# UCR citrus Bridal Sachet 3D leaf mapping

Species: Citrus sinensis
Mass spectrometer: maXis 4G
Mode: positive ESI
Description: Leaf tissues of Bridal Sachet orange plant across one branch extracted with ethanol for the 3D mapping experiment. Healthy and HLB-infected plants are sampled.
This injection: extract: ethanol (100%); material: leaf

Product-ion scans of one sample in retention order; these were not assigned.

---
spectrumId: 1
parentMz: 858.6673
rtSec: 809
mzs: [87.043, 209.117, 233.192, 277.219, 283.265, 284.268, 375.192, 498.359, 614.481, 626.395, 755.465, 801.495, 802.503, 803.507, 855.665, 858.664]
intensities: [31, 34, 103, 81, 1000, 220, 33, 32, 32, 38, 31, 57, 31, 33, 32, 714]

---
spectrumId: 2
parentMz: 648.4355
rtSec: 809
mzs: [89.057, 128.059, 133.084, 135.078, 147.080, 150.066, 162.072, 165.088, 177.119, 194.125, 225.045, 231.146, 233.195, 277.219, 278.228, 286.335, 299.025, 311.120, 327.204, 344.966, 373.079, 415.053, 421.063, 453.327, 478.753, 481.249, 481.272, 492.289, 503.104, 536.335, 544.619, 581.368, 582.377, 635.410, 645.379, 648.435]
intensities: [66, 55, 188, 66, 106, 60, 73, 86, 53, 53, 117, 80, 111, 376, 86, 60, 51, 71, 51, 64, 77, 95, 51, 58, 58, 51, 66, 71, 66, 58, 55, 338, 159, 55, 91, 1000]

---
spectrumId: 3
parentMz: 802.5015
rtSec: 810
mzs: [89.056, 147.077, 155.065, 171.060, 195.093, 199.095, 215.085, 216.095, 233.188, 243.123, 244.127, 245.103, 246.106, 262.104, 271.146, 273.129, 278.203, 287.154, 288.131, 353.218, 376.198, 391.203, 479.253, 507.282, 523.265, 567.298, 669.418, 670.417, 713.439, 730.399, 743.427, 781.528, 798.559, 799.445, 799.552, 802.504]
intensities: [29, 14, 15, 36, 12, 44, 20, 13, 22, 38, 16, 13, 14, 33, 36, 12, 12, 17, 14, 14, 12, 13, 19, 20, 16, 20, 54, 16, 22, 14, 21, 23, 51, 15, 37, 1000]

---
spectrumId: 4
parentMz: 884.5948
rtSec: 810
mzs: [80.954, 87.039, 89.053, 121.062, 133.084, 135.088, 146.072, 147.081, 165.090, 171.064, 177.108, 191.103, 199.087, 209.116, 215.090, 233.190, 259.211, 277.225, 277.319, 475.137, 549.084, 551.304, 655.348, 669.417, 670.423, 713.446, 714.460, 715.453, 737.464, 745.426, 757.465, 821.129, 867.554, 868.564, 880.609, 884.596]
intensities: [31, 97, 25, 79, 52, 25, 30, 75, 86, 54, 74, 29, 42, 58, 45, 176, 41, 37, 30, 27, 31, 29, 25, 26, 28, 542, 189, 113, 26, 28, 53, 28, 96, 57, 31, 1000]

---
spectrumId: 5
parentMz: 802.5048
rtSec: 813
mzs: [122.063, 133.089, 171.061, 177.113, 185.082, 199.098, 243.122, 271.151, 287.151, 331.172, 347.174, 419.224, 435.219, 463.253, 479.243, 523.268, 551.324, 669.423, 729.403, 781.543, 782.539, 798.553, 799.451, 799.547, 800.344, 800.494, 800.559, 802.504]
intensities: [16, 15, 19, 16, 23, 16, 22, 30, 27, 15, 15, 19, 16, 37, 23, 34, 23, 52, 17, 18, 18, 119, 17, 59, 15, 19, 25, 1000]

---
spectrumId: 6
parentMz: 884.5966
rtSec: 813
mzs: [87.040, 89.054, 113.056, 133.082, 147.078, 149.087, 150.063, 163.112, 165.087, 171.063, 177.115, 209.984, 233.193, 243.126, 259.191, 277.074, 277.214, 292.201, 299.067, 311.304, 362.251, 376.210, 479.245, 713.445, 714.458, 715.456, 715.494, 716.470, 757.479, 801.509, 816.634, 867.562, 867.641, 868.590, 882.644, 884.595]
intensities: [62, 139, 38, 108, 38, 31, 79, 41, 44, 70, 75, 28, 218, 37, 46, 34, 93, 30, 41, 36, 30, 30, 30, 488, 251, 69, 44, 54, 28, 61, 32, 62, 30, 58, 31, 1000]

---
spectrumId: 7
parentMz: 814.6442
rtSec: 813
mzs: [89.056, 233.190, 277.217, 283.266, 284.270, 757.477, 758.481, 814.641]
intensities: [45, 112, 61, 1000, 137, 70, 31, 696]

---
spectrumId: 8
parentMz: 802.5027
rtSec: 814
mzs: [89.058, 155.064, 183.094, 199.094, 215.088, 243.123, 271.155, 287.143, 303.143, 311.302, 315.178, 375.205, 391.194, 463.254, 479.253, 523.277, 551.311, 567.309, 581.373, 669.418, 670.430, 714.458, 729.409, 744.412, 798.552, 799.533, 800.495, 800.564, 802.503]
intensities: [17, 23, 16, 25, 20, 18, 19, 22, 17, 14, 13, 28, 25, 28, 15, 20, 20, 23, 14, 54, 13, 13, 20, 13, 96, 39, 15, 26, 1000]

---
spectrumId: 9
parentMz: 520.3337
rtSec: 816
mzs: [89.058, 133.081, 147.084, 175.098, 176.978, 177.110, 178.113, 188.114, 190.901, 209.113, 233.189, 239.141, 239.170, 243.133, 254.140, 257.979, 278.237, 321.236, 345.750, 407.201, 419.225, 453.274, 455.767, 501.342, 503.302, 504.334, 505.342, 508.846, 509.362, 511.320, 512.816, 517.355, 517.412, 517.630, 518.360, 520.339]
intensities: [459, 519, 244, 289, 237, 363, 496, 222, 652, 504, 415, 259, 230, 267, 215, 259, 259, 267, 230, 430, 333, 311, 437, 267, 948, 230, 474, 370, 222, 378, 437, 237, 244, 244, 244, 1000]

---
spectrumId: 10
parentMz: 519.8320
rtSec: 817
mzs: [87.041, 89.058, 119.084, 121.065, 122.070, 133.079, 134.082, 147.003, 147.075, 157.086, 165.086, 166.095, 190.903, 199.101, 208.918, 210.114, 216.920, 221.132, 233.191, 254.262, 265.165, 277.215, 287.150, 311.122, 326.212, 409.193, 412.283, 453.276, 471.353, 503.301, 504.307, 507.277, 509.326, 510.854, 511.318, 517.355]
intensities: [425, 727, 500, 632, 340, 1000, 406, 311, 396, 358, 566, 292, 972, 330, 406, 736, 547, 340, 962, 340, 472, 358, 302, 453, 509, 292, 387, 604, 330, 623, 387, 302, 321, 302, 349, 887]

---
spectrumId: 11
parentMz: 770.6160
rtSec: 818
mzs: [121.061, 277.220, 283.196, 283.265, 283.341, 284.267, 285.269, 713.443, 714.470, 770.617]
intensities: [80, 77, 38, 1000, 31, 314, 67, 111, 34, 870]

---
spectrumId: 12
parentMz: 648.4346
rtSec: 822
mzs: [75.040, 87.040, 99.082, 100.080, 121.059, 133.080, 138.075, 147.081, 167.101, 177.109, 186.125, 209.112, 211.130, 217.195, 221.139, 233.170, 233.190, 237.978, 246.178, 247.209, 277.195, 277.219, 292.089, 303.066, 315.147, 365.277, 369.223, 371.243, 411.788, 445.283, 460.321, 566.344, 581.363, 582.369, 621.426, 648.435]
intensities: [51, 51, 51, 55, 117, 75, 56, 79, 49, 83, 104, 85, 51, 66, 79, 55, 132, 51, 62, 56, 68, 62, 55, 56, 53, 90, 51, 81, 58, 62, 51, 83, 194, 105, 158, 1000]

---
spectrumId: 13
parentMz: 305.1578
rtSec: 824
mzs: [80.942, 91.050, 113.056, 184.889, 190.991, 259.936, 303.145, 305.157]
intensities: [10, 45, 20, 18, 29, 24, 126, 1000]

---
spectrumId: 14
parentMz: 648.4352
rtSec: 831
mzs: [99.076, 118.092, 121.064, 133.085, 155.178, 165.105, 177.113, 178.113, 181.093, 186.128, 213.008, 233.196, 260.176, 267.173, 273.188, 277.222, 306.203, 332.221, 371.215, 390.253, 447.192, 505.334, 556.855, 566.838, 581.367, 582.364, 583.354, 626.426, 631.414, 632.427, 636.398, 645.390, 645.461, 646.848, 646.894, 648.435]
intensities: [87, 59, 209, 257, 65, 54, 70, 102, 74, 94, 65, 200, 89, 65, 113, 257, 96, 70, 61, 61, 59, 148, 76, 65, 409, 148, 61, 74, 76, 59, 115, 98, 57, 70, 94, 1000]

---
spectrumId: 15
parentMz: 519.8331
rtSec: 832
mzs: [89.054, 121.060, 133.084, 159.118, 165.091, 177.124, 188.107, 194.128, 195.121, 209.120, 221.132, 226.949, 231.003, 233.193, 234.193, 265.171, 304.699, 309.192, 313.139, 346.742, 348.225, 359.211, 431.273, 452.761, 453.282, 455.263, 455.764, 465.281, 489.312, 503.301, 509.339, 510.607, 511.316, 517.374]
intensities: [1000, 629, 782, 234, 814, 524, 242, 274, 274, 395, 250, 339, 258, 653, 331, 427, 242, 371, 218, 242, 419, 403, 242, 242, 839, 548, 476, 234, 258, 484, 621, 379, 968, 807]

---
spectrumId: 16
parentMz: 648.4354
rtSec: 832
mzs: [89.056, 117.054, 118.968, 149.095, 165.095, 167.106, 175.128, 206.112, 215.152, 233.191, 242.934, 247.227, 277.201, 277.223, 305.147, 305.882, 321.239, 326.130, 356.272, 369.253, 407.275, 438.878, 447.294, 463.855, 491.292, 496.335, 505.338, 581.368, 582.079, 582.371, 586.301, 644.503, 645.498, 646.373, 646.499, 648.434]
intensities: [197, 60, 78, 60, 69, 64, 197, 60, 133, 117, 73, 66, 103, 62, 64, 87, 126, 66, 60, 60, 69, 71, 62, 80, 137, 69, 60, 709, 69, 284, 73, 94, 183, 78, 66, 1000]

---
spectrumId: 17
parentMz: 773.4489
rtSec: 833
mzs: [131.086, 170.974, 177.112, 184.001, 195.058, 211.210, 218.918, 225.042, 226.959, 242.838, 283.267, 284.286, 291.134, 348.071, 370.254, 396.224, 449.303, 466.992, 538.335, 624.477, 642.764, 651.388, 669.417, 676.301, 713.451, 714.448, 715.462, 731.545, 742.925, 753.628, 770.582, 770.624, 771.433, 771.469, 771.625, 773.453]
intensities: [23, 19, 33, 26, 22, 29, 17, 27, 25, 18, 53, 30, 29, 20, 26, 29, 24, 27, 17, 27, 23, 27, 22, 21, 146, 67, 21, 18, 24, 17, 22, 36, 54, 46, 27, 1000]

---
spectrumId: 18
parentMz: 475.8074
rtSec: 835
mzs: [87.040, 89.054, 95.041, 121.060, 125.056, 133.085, 144.074, 147.080, 177.115, 204.110, 215.090, 221.140, 232.133, 233.190, 235.127, 242.137, 254.139, 262.109, 271.165, 314.668, 353.217, 370.229, 389.220, 400.740, 408.754, 409.244, 411.225, 411.734, 451.232, 459.279, 464.815, 467.294, 467.797, 468.294, 473.338, 475.806]
intensities: [295, 410, 101, 179, 104, 254, 134, 108, 187, 134, 131, 340, 228, 209, 104, 127, 183, 142, 108, 123, 164, 104, 119, 112, 146, 157, 392, 134, 216, 1000, 131, 160, 127, 108, 157, 168]

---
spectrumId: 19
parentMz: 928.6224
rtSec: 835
mzs: [89.057, 121.065, 131.068, 133.084, 135.074, 147.081, 178.115, 181.088, 217.173, 233.188, 243.117, 277.215, 278.223, 311.298, 317.887, 361.231, 433.793, 458.871, 485.311, 625.384, 626.403, 628.434, 629.913, 669.417, 747.703, 757.472, 758.475, 759.473, 801.511, 802.516, 815.738, 879.138, 911.587, 924.024, 926.607, 928.623]
intensities: [113, 88, 47, 86, 52, 90, 49, 51, 62, 132, 44, 230, 65, 65, 70, 54, 46, 57, 44, 57, 55, 54, 54, 106, 46, 1000, 328, 145, 72, 69, 47, 52, 95, 91, 52, 966]

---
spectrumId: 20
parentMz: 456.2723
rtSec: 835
mzs: [118.969, 121.057, 147.079, 158.055, 188.103, 233.186, 244.121, 262.104, 277.217, 288.009, 321.061, 347.163, 349.181, 384.270, 389.220, 389.721, 407.145, 407.213, 435.233, 441.285, 443.294, 445.263, 445.772, 451.222, 454.216, 454.297, 456.270]
intensities: [69, 102, 106, 99, 86, 76, 66, 66, 158, 83, 66, 63, 92, 89, 99, 185, 63, 76, 106, 66, 79, 69, 89, 92, 99, 83, 1000]

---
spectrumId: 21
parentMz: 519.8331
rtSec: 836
mzs: [87.040, 89.056, 118.967, 121.063, 133.082, 144.086, 158.980, 166.089, 177.111, 188.102, 199.126, 210.113, 216.921, 221.138, 254.151, 283.174, 293.703, 298.163, 323.733, 365.284, 382.761, 423.235, 449.292, 452.796, 453.785, 455.264, 455.781, 475.273, 501.343, 503.301, 508.846, 509.344, 511.327, 517.355, 517.853, 519.830]
intensities: [194, 1000, 257, 188, 686, 209, 157, 194, 770, 482, 162, 278, 398, 335, 241, 157, 173, 183, 204, 188, 147, 157, 257, 267, 157, 502, 178, 199, 283, 351, 288, 466, 157, 471, 209, 361]

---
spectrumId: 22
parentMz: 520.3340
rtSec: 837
mzs: [89.055, 115.070, 121.063, 133.081, 144.074, 147.081, 164.112, 165.091, 166.088, 169.914, 177.110, 219.120, 226.955, 231.179, 233.191, 260.167, 271.152, 289.684, 305.175, 326.719, 327.218, 347.181, 453.198, 503.305, 504.312, 508.835, 509.394, 510.344, 511.314, 511.824, 512.327, 517.838, 518.344, 520.337]
intensities: [556, 177, 385, 390, 203, 203, 160, 305, 283, 155, 406, 273, 177, 182, 348, 155, 208, 198, 208, 198, 166, 171, 166, 401, 235, 572, 203, 166, 198, 406, 337, 160, 246, 1000]

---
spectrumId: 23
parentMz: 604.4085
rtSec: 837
mzs: [89.054, 90.058, 117.058, 133.083, 147.078, 154.969, 157.123, 165.092, 177.108, 196.999, 209.117, 215.006, 233.193, 259.210, 277.220, 328.197, 356.125, 402.158, 433.008, 437.268, 445.891, 477.794, 500.295, 532.968, 537.342, 538.345, 539.279, 539.367, 567.287, 567.337, 591.361, 596.892, 601.487, 602.362, 602.522, 604.409]
intensities: [241, 77, 85, 506, 168, 68, 68, 253, 179, 91, 74, 74, 409, 108, 216, 68, 68, 94, 68, 82, 71, 74, 102, 94, 372, 94, 74, 94, 77, 68, 91, 88, 119, 71, 77, 1000]

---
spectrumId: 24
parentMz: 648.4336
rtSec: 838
mzs: [93.068, 133.082, 149.080, 165.095, 176.133, 190.018, 215.922, 226.949, 229.142, 233.191, 251.041, 255.169, 257.167, 263.151, 265.169, 273.187, 277.216, 289.171, 302.218, 319.230, 342.002, 380.746, 389.262, 403.229, 500.262, 544.338, 581.365, 582.388, 584.404, 603.416, 610.873, 643.397, 645.371, 646.366, 646.869, 648.435]
intensities: [64, 61, 54, 89, 54, 68, 66, 71, 82, 160, 56, 59, 71, 64, 61, 85, 66, 54, 78, 75, 66, 54, 56, 59, 59, 96, 694, 73, 71, 61, 68, 61, 68, 71, 66, 1000]

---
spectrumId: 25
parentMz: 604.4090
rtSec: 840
mzs: [87.041, 89.054, 89.070, 91.071, 99.078, 117.091, 120.978, 133.082, 133.099, 147.078, 160.000, 166.094, 172.068, 173.073, 177.113, 215.142, 221.140, 233.189, 277.215, 316.204, 363.427, 365.276, 391.822, 481.276, 537.337, 537.385, 538.332, 548.378, 558.935, 588.388, 589.405, 601.314, 601.355, 601.507, 602.491, 604.408]
intensities: [96, 98, 55, 49, 47, 49, 51, 49, 49, 111, 47, 47, 45, 56, 175, 51, 51, 113, 177, 53, 56, 49, 47, 58, 448, 85, 117, 49, 56, 70, 62, 68, 102, 115, 94, 1000]

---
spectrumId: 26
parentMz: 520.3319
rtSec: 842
mzs: [89.058, 121.063, 133.085, 134.085, 144.072, 165.091, 177.109, 190.896, 199.122, 210.123, 215.093, 216.004, 220.955, 233.191, 243.121, 243.149, 254.173, 270.140, 323.746, 349.200, 409.227, 410.943, 444.228, 452.784, 453.303, 455.261, 503.311, 503.801, 508.841, 509.844, 511.308, 512.321, 517.363, 518.305, 518.356, 520.339]
intensities: [325, 410, 744, 393, 539, 470, 282, 308, 624, 291, 419, 308, 342, 453, 496, 291, 291, 273, 376, 479, 308, 273, 402, 419, 265, 410, 547, 282, 581, 359, 265, 419, 701, 265, 410, 1000]

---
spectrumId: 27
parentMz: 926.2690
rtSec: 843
mzs: [91.054, 133.083, 223.064, 225.042, 233.188, 239.095, 266.996, 268.980, 277.213, 281.052, 283.034, 285.011, 286.011, 287.008, 297.083, 299.063, 300.068, 301.061, 341.024, 355.070, 356.075, 357.074, 359.027, 360.031, 371.102, 372.103, 373.100, 374.104, 429.090, 445.121, 446.119, 447.120, 757.475, 758.470, 922.010, 923.009]
intensities: [87, 91, 297, 221, 69, 65, 74, 65, 107, 115, 125, 392, 88, 97, 112, 553, 68, 105, 74, 589, 263, 94, 238, 84, 1000, 245, 197, 134, 338, 413, 110, 143, 420, 181, 343, 150]

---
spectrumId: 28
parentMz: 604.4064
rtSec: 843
mzs: [80.946, 89.054, 121.066, 133.082, 177.111, 197.018, 221.136, 231.183, 233.192, 235.025, 265.958, 277.215, 277.242, 309.189, 311.118, 321.246, 323.736, 334.842, 339.336, 421.851, 432.315, 437.238, 471.327, 482.275, 500.298, 522.818, 537.339, 539.371, 559.383, 560.396, 561.376, 564.387, 601.334, 601.477, 602.495, 604.410]
intensities: [67, 167, 67, 175, 146, 97, 148, 89, 151, 76, 111, 288, 81, 67, 76, 78, 78, 67, 84, 73, 92, 89, 76, 89, 135, 70, 474, 100, 84, 73, 70, 73, 113, 172, 162, 1000]

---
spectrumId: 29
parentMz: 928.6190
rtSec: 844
mzs: [133.084, 167.053, 193.124, 223.066, 225.042, 227.041, 233.194, 277.215, 285.009, 286.012, 298.084, 299.063, 300.061, 302.062, 311.300, 312.314, 355.070, 356.066, 357.070, 358.078, 359.025, 360.038, 371.104, 372.104, 373.103, 429.099, 430.090, 431.083, 445.120, 447.130, 669.430, 713.438, 757.472, 758.485, 911.582, 928.624]
intensities: [239, 126, 84, 219, 219, 86, 231, 227, 261, 90, 106, 422, 171, 122, 100, 116, 418, 177, 129, 100, 335, 80, 492, 157, 259, 112, 88, 100, 193, 145, 86, 116, 1000, 510, 92, 914]

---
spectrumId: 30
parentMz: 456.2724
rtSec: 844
mzs: [89.058, 131.062, 131.099, 135.080, 148.091, 166.092, 178.116, 188.068, 188.127, 199.095, 209.120, 210.115, 218.901, 233.192, 234.199, 247.161, 249.280, 254.148, 273.127, 288.945, 300.207, 310.922, 333.193, 342.769, 389.223, 423.295, 442.285, 446.748, 447.770, 453.303, 453.376, 453.804, 456.268]
intensities: [62, 40, 53, 55, 59, 59, 53, 62, 96, 64, 49, 100, 45, 59, 57, 51, 42, 51, 49, 45, 47, 57, 42, 40, 104, 49, 51, 53, 57, 51, 40, 51, 1000]

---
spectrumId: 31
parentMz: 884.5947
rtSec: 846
mzs: [87.042, 89.056, 90.974, 91.056, 119.041, 121.059, 131.069, 133.086, 147.073, 149.092, 162.997, 175.093, 177.124, 188.121, 199.096, 233.192, 277.218, 287.144, 299.191, 311.287, 315.174, 321.238, 414.864, 569.897, 581.378, 713.444, 714.446, 715.453, 757.467, 758.446, 867.560, 868.568, 868.631, 882.257, 882.583, 884.594]
intensities: [24, 91, 23, 41, 25, 54, 31, 143, 23, 34, 41, 30, 34, 23, 35, 263, 144, 37, 32, 38, 28, 23, 24, 26, 27, 369, 152, 33, 54, 24, 83, 30, 34, 23, 26, 1000]

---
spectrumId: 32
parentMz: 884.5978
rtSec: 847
mzs: [87.043, 89.056, 121.062, 127.047, 131.069, 133.084, 147.075, 148.084, 177.125, 199.107, 215.091, 233.190, 245.116, 277.222, 278.232, 311.301, 329.255, 375.200, 463.253, 465.245, 522.326, 581.371, 639.356, 713.445, 714.441, 715.453, 716.450, 717.383, 757.446, 817.455, 864.487, 867.562, 868.569, 880.604, 882.604, 884.598]
intensities: [47, 68, 52, 26, 27, 85, 22, 25, 49, 26, 30, 150, 23, 142, 22, 32, 22, 31, 34, 25, 22, 28, 27, 339, 87, 46, 32, 24, 25, 28, 24, 134, 57, 26, 23, 1000]

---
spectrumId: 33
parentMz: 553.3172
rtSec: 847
mzs: [107.964, 133.085, 155.062, 163.101, 163.909, 169.121, 171.052, 190.916, 203.129, 226.951, 281.148, 282.279, 295.099, 296.300, 299.349, 303.123, 306.980, 323.236, 351.993, 352.909, 359.253, 399.238, 426.755, 456.272, 483.276, 489.902, 497.297, 514.193, 522.320, 523.840, 548.843, 550.630, 551.212, 551.321, 551.629, 553.319]
intensities: [19, 15, 25, 16, 16, 18, 20, 20, 24, 18, 20, 25, 15, 19, 24, 18, 18, 20, 28, 18, 23, 20, 15, 15, 15, 15, 23, 17, 19, 17, 24, 95, 15, 285, 57, 1000]

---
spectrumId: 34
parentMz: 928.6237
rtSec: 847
mzs: [87.044, 89.053, 121.063, 131.069, 133.082, 147.078, 162.997, 163.999, 177.113, 193.120, 205.160, 231.184, 233.192, 277.219, 278.227, 311.297, 312.301, 362.253, 418.289, 446.128, 490.874, 564.816, 625.387, 669.430, 670.424, 699.373, 713.458, 757.482, 758.483, 759.483, 801.507, 802.542, 845.525, 911.605, 912.591, 928.626]
intensities: [38, 56, 81, 42, 144, 59, 45, 43, 57, 40, 54, 38, 237, 163, 75, 1000, 177, 40, 35, 37, 37, 40, 40, 85, 48, 39, 42, 470, 217, 85, 125, 56, 47, 73, 48, 701]

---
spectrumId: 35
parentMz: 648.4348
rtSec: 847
mzs: [87.036, 89.054, 119.046, 121.062, 133.083, 144.107, 147.080, 150.063, 173.988, 176.098, 178.108, 183.098, 207.068, 215.086, 218.906, 233.194, 234.199, 244.169, 263.957, 265.165, 276.219, 277.217, 295.697, 295.890, 314.967, 331.179, 361.240, 453.905, 491.290, 500.296, 515.362, 568.349, 581.375, 582.380, 645.377, 648.438]
intensities: [63, 76, 69, 63, 139, 63, 118, 91, 69, 63, 76, 66, 63, 91, 69, 175, 73, 121, 130, 79, 66, 193, 79, 76, 69, 66, 60, 91, 76, 100, 60, 85, 641, 260, 106, 1000]

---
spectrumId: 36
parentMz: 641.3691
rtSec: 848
mzs: [81.028, 127.033, 135.088, 174.924, 184.892, 226.953, 234.067, 234.175, 244.168, 256.234, 273.190, 281.137, 291.217, 327.955, 331.987, 413.108, 416.811, 429.275, 435.218, 497.383, 500.293, 500.807, 569.523, 581.371, 582.384, 583.371, 593.295, 596.318, 636.431, 637.110, 637.584, 639.290, 639.329, 639.374, 639.868, 641.371]
intensities: [8, 10, 9, 7, 6, 9, 10, 6, 9, 7, 8, 8, 6, 6, 6, 8, 6, 11, 6, 10, 8, 7, 8, 27, 9, 11, 7, 9, 6, 8, 10, 6, 25, 124, 6, 1000]

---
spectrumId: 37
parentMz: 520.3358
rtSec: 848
mzs: [89.050, 113.132, 133.083, 147.081, 183.063, 184.887, 188.103, 195.126, 209.132, 213.005, 213.119, 232.129, 245.196, 265.169, 268.165, 277.217, 282.186, 283.180, 301.726, 304.190, 317.903, 318.010, 319.055, 353.266, 449.285, 451.221, 453.280, 455.260, 455.756, 503.327, 508.844, 511.332, 517.293, 517.353, 518.382, 520.342]
intensities: [269, 279, 635, 394, 298, 385, 317, 365, 269, 289, 308, 269, 327, 269, 260, 567, 510, 298, 260, 298, 289, 260, 308, 269, 769, 404, 317, 385, 365, 567, 577, 385, 346, 702, 760, 1000]

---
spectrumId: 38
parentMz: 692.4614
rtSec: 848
mzs: [90.055, 133.092, 144.076, 158.955, 177.111, 178.902, 184.996, 205.096, 208.141, 209.117, 219.175, 226.951, 233.193, 234.197, 265.167, 277.221, 297.293, 298.292, 321.254, 352.915, 361.236, 372.113, 491.305, 522.816, 529.796, 559.383, 563.306, 588.837, 625.393, 626.396, 627.325, 647.454, 650.847, 670.974, 689.406, 692.458]
intensities: [94, 97, 91, 79, 169, 76, 91, 106, 106, 79, 97, 97, 302, 133, 136, 148, 112, 94, 103, 109, 88, 76, 79, 136, 151, 91, 103, 100, 616, 344, 109, 136, 88, 82, 127, 1000]

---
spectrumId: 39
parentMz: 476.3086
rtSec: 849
mzs: [87.051, 89.056, 113.130, 116.995, 121.061, 133.082, 147.079, 163.109, 165.088, 177.111, 182.092, 188.106, 209.113, 210.124, 221.136, 226.955, 232.121, 232.137, 243.152, 277.215, 278.074, 311.129, 349.263, 407.202, 409.249, 411.230, 411.732, 412.238, 437.236, 459.280, 464.823, 467.298, 467.790, 473.335, 474.288, 476.312]
intensities: [200, 1000, 162, 140, 196, 336, 353, 170, 213, 413, 179, 272, 140, 170, 332, 174, 166, 217, 213, 179, 145, 166, 174, 157, 153, 630, 187, 264, 170, 787, 208, 336, 289, 179, 174, 515]

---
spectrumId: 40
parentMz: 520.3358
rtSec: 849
mzs: [129.983, 131.067, 133.082, 166.087, 167.101, 177.110, 188.104, 202.079, 210.117, 216.918, 226.954, 232.125, 233.134, 233.189, 254.145, 282.687, 296.185, 298.180, 312.193, 348.738, 370.749, 416.026, 450.249, 453.275, 453.799, 455.265, 455.751, 502.345, 503.313, 504.301, 508.849, 511.311, 511.814, 512.329, 518.353, 520.337]
intensities: [286, 514, 619, 505, 295, 600, 476, 286, 743, 657, 428, 362, 286, 352, 400, 381, 314, 390, 286, 343, 333, 324, 343, 467, 295, 524, 686, 314, 886, 524, 371, 876, 352, 314, 419, 1000]
